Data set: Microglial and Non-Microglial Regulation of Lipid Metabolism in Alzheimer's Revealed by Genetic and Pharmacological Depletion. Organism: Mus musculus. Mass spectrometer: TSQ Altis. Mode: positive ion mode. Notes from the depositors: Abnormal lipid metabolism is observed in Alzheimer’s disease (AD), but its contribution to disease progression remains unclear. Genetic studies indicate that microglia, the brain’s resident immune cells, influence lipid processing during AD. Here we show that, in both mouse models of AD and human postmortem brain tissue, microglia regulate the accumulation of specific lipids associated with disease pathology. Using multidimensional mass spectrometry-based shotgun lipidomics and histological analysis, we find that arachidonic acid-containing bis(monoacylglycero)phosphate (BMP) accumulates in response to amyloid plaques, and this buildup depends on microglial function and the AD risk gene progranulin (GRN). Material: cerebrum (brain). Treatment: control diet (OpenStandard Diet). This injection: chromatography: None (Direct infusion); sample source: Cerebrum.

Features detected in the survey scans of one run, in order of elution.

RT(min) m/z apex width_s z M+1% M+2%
6.01 975.7 2.6e5 14 - - -
6.03 720.6 4.6e5 18 - - -
6.03 902.6 4.5e5 14 - - -
6.03 710.3 4.4e5 10 - - -
6.03 713.0 2.5e5 19 - - -
6.04 908.9 8.5e5 3 - - -
6.04 744.8 3.2e5 13 - - -
6.04 853.8 3.1e5 21 - - -
6.04 635.4 2.7e5 30 - - -
6.05 674.4 5.8e5 26 - - -
6.05 733.5 5.7e5 16 - - -
6.05 901.6 4.0e5 34 - - -
6.05 827.6 3.6e5 65 - - -
6.05 862.4 3.4e5 8 - - -
6.05 731.8 3.2e5 19 - - -
6.05 865.7 2.8e5 10 - - -
6.07 874.6 3.9e5 52 - - -
6.07 918.7 2.6e5 33 - - -
6.07 930.5 2.5e5 19 - - -
6.07 962.1 2.4e5 12 - - -
6.08 963.6 3.3e5 14 - - -
6.08 671.4 2.9e5 16 - - -
6.08 670.3 2.8e5 10 - - -
6.08 641.2 2.6e5 10 - - -
6.08 903.7 2.5e5 26 - - -
6.09 643.6 4.1e5 38 - - -
6.09 651.2 3.4e5 31 - - -
6.09 607.0 3.3e5 10 - - -
6.09 606.1 2.5e5 26 - - -
6.11 857.6 4.1e5 30 - - -
6.11 749.2 3.9e5 6 - - -
6.11 860.4 3.9e5 9 - - -
6.11 661.4 2.9e5 6 1 65 -
6.11 971.1 2.6e5 7 - - -
6.12 938.9 5.1e5 7 - - -
6.12 637.6 3.8e5 34 - - -
6.12 940.7 3.1e5 53 - - -
6.12 867.1 2.7e5 5 - - -
6.13 747.4 5.9e5 36 - - -
6.13 911.1 2.8e5 18 - - -
